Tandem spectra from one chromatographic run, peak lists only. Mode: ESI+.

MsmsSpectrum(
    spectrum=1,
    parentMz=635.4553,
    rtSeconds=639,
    moz=[163.1472, 165.0948, 177.1661, 197.0957, 219.2112, 263.2324, 281.2464, 299.2618, 321.2399, 322.2451, 323.2924, 335.1250, 335.2552, 337.1103, 337.2064, 337.2736, 338.2104, 339.2018, 339.2504, 355.2148, 356.2183, 373.2253, 374.2318, 570.3578, 571.3623, 616.3599, 633.4154, 635.4511],
    RelativeIntensity=[4, 7, 4, 4, 4, 5, 7, 17, 100, 13, 7, 6, 11, 5, 50, 6, 8, 6, 7, 93, 24, 42, 5, 5, 4, 5, 11, 16]
)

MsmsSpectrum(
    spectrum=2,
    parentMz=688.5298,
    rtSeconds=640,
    moz=[109.1001, 124.0835, 175.1510, 180.1037, 281.2442, 299.2644, 300.2889, 303.1677, 321.2408, 322.2397, 337.2087, 353.1813, 355.2184, 357.2796, 358.2786, 369.1924, 371.1870, 373.1852, 387.3740, 389.2669, 390.2859, 391.1602, 391.2669, 392.2287, 670.5143, 671.5261, 672.5307, 688.5303],
    RelativeIntensity=[2, 1, 2, 3, 2, 2, 2, 2, 2, 1, 2, 2, 2, 4, 2, 2, 7, 1, 2, 4, 2, 1, 3, 2, 9, 5, 3, 100]
)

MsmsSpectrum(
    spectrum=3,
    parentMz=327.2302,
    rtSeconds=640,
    moz=[111.1174, 112.9888, 130.0730, 131.0069, 133.0371, 139.1110, 142.1210, 149.1280, 153.0484, 163.1559, 170.1647, 173.1326, 186.0589, 186.2254, 191.1802, 192.8061, 217.0905, 230.0536, 251.1786, 255.1223, 265.1339, 267.1022, 269.2310, 282.2925, 299.1888, 308.2053, 325.2163, 327.2283],
    RelativeIntensity=[8, 10, 8, 8, 9, 9, 8, 9, 7, 7, 9, 9, 8, 13, 8, 7, 7, 7, 11, 8, 8, 9, 8, 8, 20, 8, 8, 100]
)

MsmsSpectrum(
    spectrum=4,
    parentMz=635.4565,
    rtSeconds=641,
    moz=[321.2395, 322.2425, 322.2707, 323.2739, 337.2062, 338.2113, 355.2153, 356.2158, 357.2233, 373.2240, 633.4210],
    RelativeIntensity=[100, 21, 10, 6, 8, 5, 14, 8, 4, 13, 6]
)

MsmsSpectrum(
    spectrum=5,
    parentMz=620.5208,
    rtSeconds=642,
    moz=[321.2404, 322.2437],
    RelativeIntensity=[100, 20]
)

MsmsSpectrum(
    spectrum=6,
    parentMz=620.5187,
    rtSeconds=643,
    moz=[321.2405, 322.2441],
    RelativeIntensity=[100, 19]
)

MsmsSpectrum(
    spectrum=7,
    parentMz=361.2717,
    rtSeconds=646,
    moz=[93.0738, 95.0866, 98.9762, 109.1001, 110.1064, 121.0985, 131.0583, 135.1205, 141.1235, 145.1056, 150.1313, 155.1482, 185.1327, 198.1278, 202.1049, 202.1678, 205.1946, 213.1663, 218.2019, 223.0794, 253.2556, 271.0833, 289.2435, 299.2584, 335.2313, 355.2845, 356.2105, 361.2701],
    RelativeIntensity=[9, 9, 8, 12, 9, 15, 13, 10, 10, 9, 9, 11, 9, 17, 9, 11, 9, 8, 9, 9, 14, 8, 8, 17, 10, 9, 10, 100]
)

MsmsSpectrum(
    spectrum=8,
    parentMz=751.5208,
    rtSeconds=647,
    moz=[151.0755, 189.1246, 198.1292, 264.1563, 357.2818, 358.2617, 358.7641, 361.2705, 377.2354, 378.2474, 404.2928, 404.7966, 413.2646, 413.2970, 413.8032, 414.2625, 431.3517, 530.3915, 590.4197, 591.4252, 592.4257, 593.4332, 608.4301, 609.4329, 626.4467, 627.4421, 715.5017, 751.5175],
    RelativeIntensity=[5, 7, 7, 11, 5, 19, 16, 6, 15, 4, 8, 7, 8, 11, 8, 4, 5, 4, 100, 32, 22, 5, 19, 13, 5, 6, 5, 30]
)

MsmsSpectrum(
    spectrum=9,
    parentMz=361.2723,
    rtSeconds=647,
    moz=[47.0047, 91.9535, 98.9756, 107.0861, 109.1013, 114.0604, 141.0894, 143.0918, 146.1034, 159.0998, 163.1443, 165.0918, 168.1163, 183.1314, 187.1396, 189.1195, 190.1289, 194.1433, 207.1183, 221.2219, 268.2955, 269.2971, 318.2841, 322.2478, 359.2125, 359.2621, 359.2928, 361.2716],
    RelativeIntensity=[8, 7, 16, 9, 10, 7, 7, 7, 8, 8, 10, 8, 9, 7, 7, 12, 7, 8, 9, 9, 10, 7, 10, 10, 14, 14, 9, 100]
)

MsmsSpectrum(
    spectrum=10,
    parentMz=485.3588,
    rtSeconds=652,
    moz=[119.0856, 144.0810, 162.0963, 180.1038, 183.1314, 187.0735, 189.1154, 198.1277, 233.1512, 280.2347, 319.2622, 320.2625, 321.2766, 339.2908, 397.2645, 465.3451, 476.7442, 483.3464, 485.3590],
    RelativeIntensity=[5, 4, 5, 4, 5, 5, 4, 7, 5, 4, 5, 5, 7, 4, 4, 5, 4, 88, 100]
)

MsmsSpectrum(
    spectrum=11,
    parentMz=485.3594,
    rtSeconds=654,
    moz=[107.0844, 131.0842, 142.8874, 155.0126, 170.9773, 184.1432, 189.1219, 223.1479, 231.2107, 239.1842, 249.1916, 319.2643, 320.2720, 321.2748, 339.3391, 350.2373, 354.2252, 397.2710, 425.2774, 451.3234, 465.3376, 468.3493, 482.3701, 482.4135, 483.2874, 483.3465, 483.4507, 485.3589],
    RelativeIntensity=[5, 5, 5, 5, 5, 10, 16, 7, 9, 8, 5, 9, 6, 8, 6, 7, 6, 7, 5, 5, 6, 6, 6, 6, 6, 96, 10, 100]
)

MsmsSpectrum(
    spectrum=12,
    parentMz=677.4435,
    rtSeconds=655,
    moz=[155.0988, 204.0904, 232.1023, 237.1105, 274.1620, 321.2386, 322.2396, 323.1927, 327.2251, 336.2565, 339.2560, 340.2838, 341.2071, 342.2047, 343.2193, 344.2324, 350.2314, 357.2057, 358.2048, 361.2708, 362.2786, 363.3365, 377.2613, 619.4417, 620.4379, 674.5120, 675.4948, 677.4458],
    RelativeIntensity=[4, 5, 4, 5, 5, 24, 5, 4, 9, 4, 5, 8, 26, 5, 7, 8, 4, 24, 4, 10, 7, 4, 25, 5, 4, 4, 4, 100]
)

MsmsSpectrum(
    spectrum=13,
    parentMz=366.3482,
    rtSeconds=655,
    moz=[81.9109, 92.0546, 98.9755, 107.0864, 112.9931, 121.0183, 122.1053, 131.0024, 131.0874, 149.0090, 150.1045, 167.0138, 174.9665, 189.1240, 198.1289, 217.0642, 219.0808, 235.9947, 282.3165, 296.3300, 297.3330, 298.3338, 325.2154, 327.2282, 329.3652, 338.3513, 364.3341, 366.3490],
    RelativeIntensity=[5, 6, 6, 7, 6, 5, 9, 15, 6, 10, 6, 9, 6, 15, 10, 5, 7, 6, 10, 100, 34, 7, 6, 7, 6, 6, 8, 75]
)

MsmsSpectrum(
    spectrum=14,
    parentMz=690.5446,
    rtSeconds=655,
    moz=[113.0586, 130.0749, 175.1448, 301.1510, 335.1253, 335.2552, 336.2570, 337.2112, 337.2719, 338.2419, 348.2966, 350.2299, 358.2576, 358.7627, 361.2711, 362.2739, 363.2838, 371.8004, 377.2667, 378.2622, 393.2133, 394.2167, 395.2289, 436.3171, 672.5350, 673.5450, 688.5228, 690.5471],
    RelativeIntensity=[2, 1, 2, 1, 1, 7, 1, 2, 1, 1, 2, 4, 3, 1, 6, 3, 1, 1, 4, 2, 2, 2, 1, 2, 4, 2, 3, 100]
)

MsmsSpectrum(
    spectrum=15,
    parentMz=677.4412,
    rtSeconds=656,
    moz=[155.1013, 321.2395, 322.2440, 323.2785, 327.2315, 337.2115, 341.2087, 342.2112, 357.2016, 359.2191, 360.2204, 361.2401, 361.2665, 370.2077, 377.2669, 378.2672, 379.2831, 659.4216, 677.4427],
    RelativeIntensity=[5, 58, 8, 6, 4, 5, 100, 21, 12, 25, 5, 4, 7, 5, 26, 7, 5, 4, 84]
)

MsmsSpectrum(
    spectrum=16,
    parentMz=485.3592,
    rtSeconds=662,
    moz=[95.0828, 124.0503, 130.0539, 132.0821, 134.0908, 149.1299, 161.1322, 162.0873, 176.1517, 187.0717, 208.1003, 232.1658, 265.1145, 285.2252, 314.1945, 321.2753, 333.7955, 336.2112, 337.2016, 352.2713, 355.2248, 357.1567, 365.7958, 440.3667, 467.3426, 482.3728, 483.3480, 485.3584],
    RelativeIntensity=[10, 9, 9, 10, 11, 14, 9, 9, 12, 16, 14, 11, 9, 10, 9, 14, 12, 10, 14, 11, 9, 10, 10, 9, 9, 19, 28, 100]
)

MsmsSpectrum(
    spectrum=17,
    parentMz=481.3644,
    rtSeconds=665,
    moz=[103.0545, 117.0701, 123.1179, 141.1063, 144.1090, 146.1060, 165.0886, 166.0912, 179.1057, 194.1289, 203.1438, 204.1484, 231.1283, 252.0900, 277.1290, 298.6873, 321.2759, 335.1896, 337.2063, 357.3223, 397.3076, 398.3082, 401.3608, 452.3619, 479.3201, 479.3351, 479.3798, 481.3649],
    RelativeIntensity=[11, 9, 10, 9, 11, 10, 14, 10, 11, 9, 9, 9, 10, 10, 10, 10, 14, 9, 11, 10, 24, 10, 11, 11, 22, 14, 10, 100]
)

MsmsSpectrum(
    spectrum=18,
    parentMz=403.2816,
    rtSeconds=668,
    moz=[72.1007, 105.0704, 109.0985, 123.1619, 141.0897, 147.1152, 149.1337, 151.0750, 152.0780, 154.9429, 159.1176, 175.1112, 177.0868, 179.1055, 191.1058, 191.1775, 195.0695, 258.1826, 265.1275, 275.2149, 304.1880, 323.0932, 323.2266, 335.1863, 370.2317, 387.2940, 401.2787, 403.2799],
    RelativeIntensity=[5, 4, 8, 5, 5, 6, 5, 100, 11, 4, 4, 5, 5, 8, 9, 5, 5, 5, 5, 5, 5, 4, 5, 8, 4, 7, 5, 41]
)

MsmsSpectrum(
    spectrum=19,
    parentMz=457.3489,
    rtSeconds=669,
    moz=[52.0718, 95.0886, 115.0366, 117.0777, 135.0809, 150.0850, 151.0757, 164.9979, 165.0930, 173.1283, 182.0786, 201.0530, 205.0866, 205.1196, 211.2086, 225.1745, 227.1115, 229.2159, 263.1375, 265.1501, 330.3941, 335.1650, 368.3210, 413.2426, 438.3072, 455.3214, 455.3869, 457.3475],
    RelativeIntensity=[7, 6, 22, 7, 9, 6, 8, 7, 19, 9, 6, 6, 6, 8, 8, 8, 10, 19, 8, 6, 6, 8, 7, 6, 9, 7, 7, 100]
)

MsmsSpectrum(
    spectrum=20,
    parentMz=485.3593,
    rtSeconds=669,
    moz=[116.9831, 133.0991, 134.9808, 140.0687, 145.1009, 178.1094, 183.0589, 186.1376, 205.0467, 217.1931, 221.0594, 230.2044, 233.0784, 271.9351, 281.1127, 292.1685, 303.1675, 321.2772, 347.1750, 348.2610, 413.2708, 421.3635, 422.7234, 464.3952, 468.8650, 482.3696, 483.3566, 485.3611],
    RelativeIntensity=[6, 6, 7, 8, 5, 6, 6, 6, 6, 6, 6, 5, 6, 6, 6, 6, 5, 13, 6, 6, 6, 6, 6, 8, 6, 14, 13, 100]
)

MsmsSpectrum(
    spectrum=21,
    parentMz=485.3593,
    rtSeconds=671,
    moz=[99.0778, 100.9364, 121.1041, 131.0900, 135.0822, 162.1301, 163.0966, 165.0896, 167.0723, 177.1368, 187.0748, 192.1017, 201.1711, 203.1466, 217.0346, 235.1370, 244.0904, 279.9215, 318.2057, 319.2540, 371.2510, 389.3021, 435.3623, 444.3627, 464.2102, 482.3708, 483.3463, 485.3591],
    RelativeIntensity=[3, 2, 3, 3, 3, 3, 3, 3, 3, 3, 4, 3, 3, 3, 2, 2, 2, 3, 2, 4, 3, 3, 3, 2, 2, 7, 13, 100]
)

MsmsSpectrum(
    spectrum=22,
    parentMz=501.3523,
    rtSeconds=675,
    moz=[121.0640, 139.1084, 142.0497, 144.0848, 165.0334, 177.0518, 182.9187, 198.1238, 221.0708, 221.1477, 228.9962, 245.2300, 265.1659, 281.1500, 302.2976, 303.2024, 311.2167, 333.2213, 364.2875, 418.4098, 426.7372, 483.3344, 498.3168, 498.3648, 499.2735, 499.3743, 499.4341, 501.3511],
    RelativeIntensity=[10, 11, 11, 11, 9, 13, 10, 9, 9, 10, 9, 9, 10, 11, 10, 11, 11, 9, 9, 10, 10, 9, 16, 18, 11, 40, 13, 100]
)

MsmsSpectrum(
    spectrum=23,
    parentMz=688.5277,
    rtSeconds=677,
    moz=[95.0807, 137.8243, 149.1025, 151.0797, 187.1516, 195.1448, 203.1862, 244.2114, 269.0381, 298.1714, 305.0790, 317.1781, 321.2334, 335.1180, 347.2507, 348.2778, 375.2483, 376.2599, 393.2520, 403.2755, 453.3958, 479.3291, 568.9130, 626.7759, 670.5206, 671.5178, 686.5184, 688.5286],
    RelativeIntensity=[2, 1, 2, 2, 2, 2, 2, 2, 2, 2, 2, 2, 1, 2, 2, 2, 5, 2, 4, 2, 2, 2, 1, 2, 6, 4, 2, 100]
)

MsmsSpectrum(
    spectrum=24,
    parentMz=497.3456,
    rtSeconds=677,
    moz=[114.0921, 124.9505, 145.0197, 155.0050, 157.0452, 161.0915, 164.0720, 168.9685, 171.1227, 182.0889, 184.0603, 200.1067, 207.0550, 235.1339, 323.2104, 330.1895, 349.3072, 351.2454, 366.3047, 372.3517, 391.2772, 395.1952, 397.2675, 405.3057, 406.7978, 479.3508, 494.2970, 495.3359],
    RelativeIntensity=[54, 52, 56, 69, 76, 53, 59, 73, 64, 54, 52, 69, 53, 55, 63, 64, 61, 53, 53, 56, 54, 65, 100, 68, 58, 95, 55, 61]
)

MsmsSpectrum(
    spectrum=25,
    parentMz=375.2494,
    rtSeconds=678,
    moz=[95.0845, 95.0981, 105.0669, 113.0576, 120.1078, 121.1033, 131.0830, 135.1121, 136.1206, 147.1236, 163.0906, 189.0638, 190.0050, 207.0577, 210.1255, 213.0411, 216.1801, 223.1502, 228.0495, 245.1938, 248.9650, 268.1421, 280.2007, 288.1082, 313.2036, 331.2639, 373.3302, 375.2496],
    RelativeIntensity=[10, 10, 10, 16, 14, 10, 19, 17, 12, 9, 11, 9, 10, 13, 9, 9, 10, 10, 11, 10, 10, 11, 10, 10, 9, 11, 12, 100]
)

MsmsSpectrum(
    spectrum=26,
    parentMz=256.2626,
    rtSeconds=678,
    moz=[79.0700, 100.0734, 102.0925, 103.0945, 116.1051, 118.9669, 128.0580, 130.0655, 133.9708, 144.1383, 145.9782, 148.9714, 152.0610, 155.0810, 158.9762, 163.9828, 165.0733, 166.0741, 167.0840, 168.0833, 172.1745, 174.1362, 190.1285, 210.0344, 213.1111, 238.9684, 254.2525, 256.2606],
    RelativeIntensity=[7, 7, 8, 7, 12, 7, 6, 7, 6, 9, 7, 6, 10, 7, 6, 6, 8, 6, 6, 12, 6, 7, 6, 7, 6, 6, 7, 100]
)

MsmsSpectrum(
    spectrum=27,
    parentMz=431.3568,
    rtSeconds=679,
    moz=[95.0850, 96.0912, 111.1180, 135.1152, 137.1032, 145.0686, 151.0754, 159.1195, 164.9830, 165.0910, 173.0983, 180.1280, 187.0793, 188.0673, 191.1078, 201.1270, 205.1228, 218.1280, 229.1585, 236.1009, 257.1863, 273.1465, 274.1500, 276.1231, 309.1488, 310.1934, 332.2131, 431.3588],
    RelativeIntensity=[12, 11, 10, 12, 11, 16, 77, 10, 11, 29, 15, 10, 11, 10, 17, 26, 14, 10, 12, 10, 12, 21, 11, 10, 13, 12, 11, 100]
)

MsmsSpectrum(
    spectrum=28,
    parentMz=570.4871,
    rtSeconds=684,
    moz=[136.1202, 138.1351, 165.1307, 167.1470, 185.1247, 191.1830, 201.1771, 202.1114, 210.0869, 251.0463, 253.2178, 269.2180, 285.1307, 293.0606, 299.1981, 318.3136, 328.1578, 357.2469, 423.2998, 433.2959, 434.4635, 477.4128, 524.3790, 530.8752, 552.4727, 553.4731, 561.8295, 570.4857],
    RelativeIntensity=[7, 6, 9, 7, 6, 7, 7, 7, 6, 7, 7, 8, 6, 9, 7, 8, 6, 11, 6, 7, 7, 7, 11, 6, 32, 10, 7, 100]
)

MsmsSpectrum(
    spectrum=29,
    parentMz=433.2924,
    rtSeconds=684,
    moz=[75.9535, 110.9738, 117.0756, 123.0781, 131.0015, 137.0619, 151.0750, 152.0541, 152.0814, 153.0546, 157.0332, 175.1540, 177.1388, 187.1560, 189.1594, 191.1082, 205.1187, 225.1676, 231.2098, 257.1902, 258.1570, 270.2202, 305.3123, 321.2413, 331.2500, 431.2618, 431.3613, 433.2936],
    RelativeIntensity=[13, 12, 15, 20, 19, 13, 100, 13, 30, 21, 12, 12, 12, 12, 13, 27, 12, 15, 18, 12, 12, 16, 12, 16, 21, 12, 44, 85]
)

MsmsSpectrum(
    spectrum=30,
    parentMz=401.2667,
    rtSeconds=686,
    moz=[60.0268, 95.0848, 103.0524, 105.0353, 105.0740, 109.1010, 120.0298, 120.0808, 121.0644, 121.1080, 123.1200, 140.0716, 147.1183, 149.1311, 162.0950, 166.0836, 187.1482, 237.8795, 257.2316, 264.0188, 293.1794, 311.1876, 341.2438, 345.2925, 376.9618, 387.1644, 399.3334, 401.2656],
    RelativeIntensity=[7, 9, 7, 7, 12, 13, 8, 7, 16, 11, 7, 7, 7, 10, 8, 7, 7, 8, 16, 7, 7, 11, 9, 8, 8, 8, 8, 100]
)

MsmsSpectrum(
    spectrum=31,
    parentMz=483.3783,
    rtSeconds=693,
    moz=[60.8939, 96.0914, 109.1026, 121.0991, 123.1243, 129.0822, 144.0953, 155.1061, 157.1080, 160.1017, 162.1049, 165.0953, 165.1618, 188.0488, 208.0903, 220.2119, 287.2490, 295.1692, 321.2925, 327.1717, 377.2085, 380.9043, 381.9486, 420.1523, 467.3680, 480.3792, 481.3613, 483.3771],
    RelativeIntensity=[12, 15, 17, 18, 14, 12, 15, 15, 13, 16, 16, 17, 13, 13, 14, 13, 12, 19, 13, 15, 16, 15, 15, 12, 15, 21, 69, 100]
)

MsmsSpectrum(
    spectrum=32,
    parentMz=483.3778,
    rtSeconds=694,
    moz=[109.1054, 112.0295, 118.0885, 140.0689, 149.1306, 151.1509, 161.1018, 162.0898, 162.1140, 165.0897, 168.0991, 187.0742, 191.1801, 207.2117, 209.1888, 223.2041, 243.2316, 253.1217, 261.2705, 273.2476, 279.2770, 289.7880, 317.2386, 321.2679, 325.2390, 465.2433, 481.3614, 483.3795],
    RelativeIntensity=[16, 11, 13, 28, 23, 11, 14, 11, 12, 17, 12, 16, 12, 24, 11, 11, 21, 18, 19, 12, 17, 12, 12, 12, 11, 14, 53, 100]
)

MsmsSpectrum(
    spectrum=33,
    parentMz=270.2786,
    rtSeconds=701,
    moz=[97.0643, 107.0854, 121.0643, 128.0470, 130.9628, 139.1111, 143.0884, 145.1017, 149.1295, 158.1612, 159.1254, 160.0491, 161.1010, 168.9793, 169.1007, 173.0914, 201.1650, 202.7647, 203.1442, 215.1824, 219.1397, 221.0519, 225.1269, 227.1056, 227.1385, 248.2794, 255.1732, 270.2780],
    RelativeIntensity=[12, 9, 7, 9, 8, 8, 8, 13, 9, 9, 8, 9, 8, 7, 7, 8, 13, 9, 10, 11, 8, 8, 7, 8, 8, 10, 8, 100]
)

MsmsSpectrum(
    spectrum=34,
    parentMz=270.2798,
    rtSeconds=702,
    moz=[97.0667, 98.9712, 115.0029, 118.9629, 121.0990, 133.0996, 135.1209, 143.0871, 145.0999, 150.9678, 169.0965, 175.1493, 177.1656, 185.1273, 188.1214, 189.1660, 200.0453, 201.1617, 203.1413, 215.1828, 224.0872, 229.1579, 234.0718, 242.1476, 243.1756, 255.2184, 258.1961, 270.2807],
    RelativeIntensity=[7, 7, 7, 7, 7, 11, 8, 15, 10, 8, 12, 20, 13, 8, 11, 7, 7, 9, 11, 12, 7, 8, 8, 7, 11, 8, 14, 100]
)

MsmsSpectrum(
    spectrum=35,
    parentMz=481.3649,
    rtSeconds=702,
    moz=[102.0540, 119.0822, 137.0928, 146.0579, 147.1216, 164.8499, 165.0896, 166.0941, 167.0983, 167.1419, 193.1559, 196.7918, 202.1820, 205.1891, 225.1090, 231.1343, 270.2006, 275.1965, 298.1446, 321.2765, 321.3143, 321.9688, 341.1570, 342.2851, 391.2269, 445.3533, 479.3168, 481.3622],
    RelativeIntensity=[8, 10, 15, 8, 8, 11, 100, 12, 8, 8, 8, 9, 8, 8, 11, 9, 9, 7, 8, 53, 10, 8, 9, 8, 8, 8, 19, 74]
)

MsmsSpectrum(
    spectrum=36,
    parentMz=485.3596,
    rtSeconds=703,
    moz=[93.0720, 109.1055, 133.1029, 144.0827, 147.1144, 195.0529, 215.1970, 253.2495, 289.2133, 310.3211, 310.9229, 321.1739, 321.2769, 322.2793, 323.2880, 329.2453, 330.2467, 341.2525, 362.4316, 389.0911, 421.3596, 453.3757, 468.2929, 469.3301, 482.4090, 482.9884, 483.3821, 485.3591],
    RelativeIntensity=[5, 5, 6, 4, 8, 8, 5, 5, 5, 6, 5, 5, 28, 10, 6, 6, 5, 6, 5, 5, 5, 6, 5, 5, 5, 5, 44, 100]
)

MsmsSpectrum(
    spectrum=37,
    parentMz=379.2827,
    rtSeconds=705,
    moz=[95.0867, 107.0798, 109.1074, 124.9752, 129.9933, 145.1105, 157.0656, 163.1647, 180.9698, 181.0287, 182.9890, 183.0318, 185.1464, 186.1674, 207.0926, 245.1509, 267.1055, 281.0906, 320.3017, 321.2083, 341.2818, 343.2234, 361.3165, 363.3252, 376.0207, 377.2628, 377.3903, 379.2819],
    RelativeIntensity=[19, 6, 5, 5, 5, 6, 5, 5, 5, 6, 5, 5, 5, 5, 6, 6, 7, 6, 6, 7, 5, 6, 6, 5, 6, 11, 5, 100]
)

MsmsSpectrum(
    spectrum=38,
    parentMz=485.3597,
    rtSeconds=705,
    moz=[95.0615, 107.0823, 120.0799, 132.1095, 147.0806, 158.1011, 161.1357, 165.0912, 166.0797, 183.0589, 185.0166, 188.1171, 221.1689, 243.1012, 267.2078, 270.1322, 289.1964, 321.2771, 322.2782, 330.0546, 372.3065, 414.7592, 452.3688, 482.3689, 483.2088, 483.3782, 483.4418, 485.3589],
    RelativeIntensity=[7, 7, 7, 6, 7, 7, 7, 13, 7, 7, 7, 7, 8, 8, 7, 7, 7, 50, 14, 7, 7, 7, 7, 8, 8, 94, 15, 100]
)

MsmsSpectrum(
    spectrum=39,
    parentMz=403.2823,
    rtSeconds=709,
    moz=[99.0818, 108.0925, 119.0148, 119.0452, 122.1042, 135.1198, 138.0606, 149.1316, 163.0757, 163.0960, 163.1452, 169.0411, 177.1634, 193.1999, 219.0777, 239.1993, 270.9557, 290.1163, 315.1569, 319.1951, 337.2050, 341.1494, 343.2593, 343.3115, 382.3604, 387.3674, 401.2664, 403.2816],
    RelativeIntensity=[3, 3, 3, 3, 3, 6, 3, 3, 3, 3, 5, 3, 3, 4, 3, 3, 3, 3, 4, 6, 6, 4, 5, 3, 3, 3, 9, 100]
)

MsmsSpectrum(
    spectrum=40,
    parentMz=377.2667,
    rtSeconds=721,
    moz=[95.0305, 109.1014, 113.0606, 115.0626, 121.0599, 133.1053, 137.1301, 145.0603, 151.0802, 155.0716, 157.1042, 164.0495, 166.0130, 167.0077, 170.9988, 175.1113, 181.0261, 181.0501, 185.1356, 207.1213, 223.0242, 245.2215, 279.1013, 295.2646, 336.1640, 337.2061, 359.3127, 377.2659],
    RelativeIntensity=[5, 8, 14, 6, 6, 10, 6, 5, 6, 5, 6, 5, 6, 6, 7, 6, 6, 6, 7, 5, 6, 6, 9, 17, 6, 6, 6, 100]
)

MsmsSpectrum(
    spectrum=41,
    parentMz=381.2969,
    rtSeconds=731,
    moz=[98.0735, 107.0862, 109.0309, 120.0865, 123.1157, 131.0879, 132.0890, 135.0201, 135.1206, 137.1291, 144.9991, 145.1034, 171.0840, 174.0607, 187.1440, 212.2389, 214.2501, 215.2729, 238.0636, 245.2321, 251.9922, 265.2410, 280.3048, 281.1887, 297.2599, 343.2347, 361.1614, 381.3018],
    RelativeIntensity=[25, 28, 27, 40, 31, 35, 26, 30, 28, 28, 29, 30, 38, 32, 31, 32, 42, 27, 30, 26, 27, 26, 26, 26, 26, 28, 30, 100]
)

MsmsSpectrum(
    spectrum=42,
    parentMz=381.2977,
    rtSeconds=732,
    moz=[95.0489, 95.0826, 96.0506, 97.0996, 99.0504, 105.0700, 109.0305, 109.0994, 113.0578, 115.0520, 123.1178, 144.0805, 145.1011, 147.1217, 175.9989, 177.1373, 183.1102, 193.0650, 198.9814, 217.1955, 221.0301, 230.0237, 269.2672, 277.1381, 285.2552, 303.2691, 375.1813, 381.2987],
    RelativeIntensity=[14, 10, 9, 10, 11, 12, 11, 14, 13, 10, 11, 10, 10, 14, 9, 12, 10, 9, 11, 19, 10, 11, 11, 12, 9, 9, 11, 100]
)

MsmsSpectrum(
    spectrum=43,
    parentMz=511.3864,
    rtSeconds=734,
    moz=[93.0684, 118.0887, 121.1061, 123.1181, 132.1073, 133.0755, 153.0658, 177.0791, 188.0410, 205.2605, 211.1458, 259.1427, 264.2751, 275.1352, 289.2034, 291.1741, 294.6816, 309.0892, 328.7418, 333.1389, 338.0912, 380.3039, 393.2705, 478.9042, 479.3665, 481.3754, 493.3975, 511.3875],
    RelativeIntensity=[3, 4, 3, 3, 3, 5, 3, 3, 3, 3, 3, 4, 6, 5, 4, 4, 4, 3, 3, 3, 4, 3, 3, 4, 4, 4, 4, 100]
)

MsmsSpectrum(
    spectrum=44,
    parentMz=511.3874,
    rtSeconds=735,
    moz=[119.0886, 122.0527, 156.1006, 158.9922, 163.1216, 173.0996, 176.9865, 203.0989, 212.0652, 212.2418, 214.0846, 224.1140, 252.0648, 259.1422, 261.1169, 264.2664, 275.1344, 276.1447, 307.2362, 333.1060, 439.2971, 445.3531, 462.3502, 465.3640, 479.3627, 481.3808, 495.4436, 511.3870],
    RelativeIntensity=[4, 4, 4, 4, 4, 4, 4, 3, 4, 4, 4, 4, 4, 5, 4, 10, 9, 8, 3, 4, 4, 4, 5, 5, 5, 5, 4, 100]
)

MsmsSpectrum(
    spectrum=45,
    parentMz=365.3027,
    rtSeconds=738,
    moz=[95.0480, 99.8750, 107.0865, 108.0203, 121.1007, 133.0999, 136.1171, 149.0252, 149.0907, 185.1356, 190.1318, 199.0034, 220.1030, 224.0737, 249.1571, 250.2125, 267.1445, 290.2520, 298.9205, 305.1631, 305.3206, 321.2950, 323.2041, 325.2104, 363.1472, 363.2751, 363.3270, 365.3025],
    RelativeIntensity=[7, 7, 7, 8, 7, 7, 8, 7, 7, 9, 7, 7, 11, 7, 8, 7, 7, 7, 7, 7, 7, 7, 7, 7, 7, 10, 8, 100]
)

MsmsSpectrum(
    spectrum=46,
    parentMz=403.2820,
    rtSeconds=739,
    moz=[137.0596, 138.0627, 151.0747, 163.0754, 164.0790, 177.0911, 178.0963, 191.1067, 403.2800],
    RelativeIntensity=[100, 11, 6, 11, 4, 41, 5, 10, 9]
)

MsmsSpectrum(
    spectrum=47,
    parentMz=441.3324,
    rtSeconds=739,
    moz=[109.1021, 121.1041, 133.1029, 135.1148, 147.1169, 149.0950, 151.0769, 158.0351, 162.0672, 162.1264, 165.0913, 165.1716, 175.1135, 177.0928, 185.0545, 187.1052, 187.1494, 189.0951, 191.1092, 201.1530, 218.1286, 219.1371, 275.2018, 305.2777, 306.2903, 395.2336, 439.4067, 441.3305],
    RelativeIntensity=[16, 23, 21, 14, 18, 28, 18, 39, 16, 18, 97, 14, 23, 16, 16, 17, 19, 22, 23, 15, 16, 19, 18, 42, 26, 16, 14, 100]
)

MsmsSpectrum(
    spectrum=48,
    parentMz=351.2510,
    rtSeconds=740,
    moz=[107.0926, 109.1014, 111.1183, 113.0840, 121.0949, 123.1046, 130.0930, 131.0948, 133.1006, 134.0885, 139.0735, 140.0481, 145.1320, 179.1425, 195.1390, 198.1493, 214.1980, 215.1357, 247.1625, 275.2031, 279.1112, 293.2091, 295.2446, 305.2580, 307.2605, 310.2188, 325.1528, 336.2477],
    RelativeIntensity=[78, 64, 59, 66, 59, 59, 61, 70, 65, 58, 61, 70, 86, 100, 67, 69, 76, 65, 69, 71, 71, 85, 65, 76, 70, 61, 63, 59]
)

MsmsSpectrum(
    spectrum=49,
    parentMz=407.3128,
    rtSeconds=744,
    moz=[95.0848, 96.0856, 120.0821, 157.1080, 158.0087, 159.8405, 161.1322, 173.0290, 173.0996, 189.1546, 191.1775, 217.1551, 221.1393, 231.2248, 235.1832, 236.2391, 237.1983, 250.2094, 263.1774, 269.0225, 269.2220, 275.2032, 277.0992, 288.2406, 323.1791, 342.2116, 347.3011, 407.3122],
    RelativeIntensity=[12, 13, 17, 12, 12, 15, 11, 14, 12, 11, 15, 11, 13, 13, 14, 13, 17, 13, 12, 13, 12, 11, 12, 13, 11, 11, 11, 100]
)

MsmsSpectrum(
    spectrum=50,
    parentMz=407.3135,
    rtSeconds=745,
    moz=[85.0088, 105.0720, 110.0669, 121.1080, 123.0936, 130.0659, 139.0759, 145.0998, 160.1545, 164.9954, 173.0969, 189.1699, 205.0354, 207.1413, 233.1847, 234.1601, 285.2920, 304.2714, 315.9797, 321.8618, 333.3491, 341.1347, 345.1414, 350.3490, 357.2696, 359.2976, 360.3156, 407.3137],
    RelativeIntensity=[13, 12, 14, 12, 11, 10, 10, 11, 11, 11, 11, 13, 12, 14, 12, 12, 11, 11, 15, 11, 12, 11, 12, 11, 11, 12, 12, 100]
)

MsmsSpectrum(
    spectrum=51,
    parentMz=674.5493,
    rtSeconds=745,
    moz=[140.0677, 158.0986, 192.7749, 243.1477, 293.2112, 298.2807, 316.1842, 321.2337, 325.2908, 332.1091, 334.0644, 348.2649, 351.2896, 357.1945, 359.3243, 379.2864, 393.2323, 416.7169, 494.7580, 523.9186, 551.2808, 656.5415, 657.5465, 658.5589, 669.4510, 671.4758, 672.5065, 674.5505],
    RelativeIntensity=[2, 1, 1, 1, 2, 1, 1, 1, 2, 1, 1, 1, 1, 1, 1, 1, 1, 1, 1, 1, 1, 6, 2, 3, 1, 1, 1, 100]
)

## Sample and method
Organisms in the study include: Homo sapiens, Rattus norvegicus
Acquired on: maXis
Preparation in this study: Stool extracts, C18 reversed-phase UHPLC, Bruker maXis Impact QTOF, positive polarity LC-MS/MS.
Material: stool
Method: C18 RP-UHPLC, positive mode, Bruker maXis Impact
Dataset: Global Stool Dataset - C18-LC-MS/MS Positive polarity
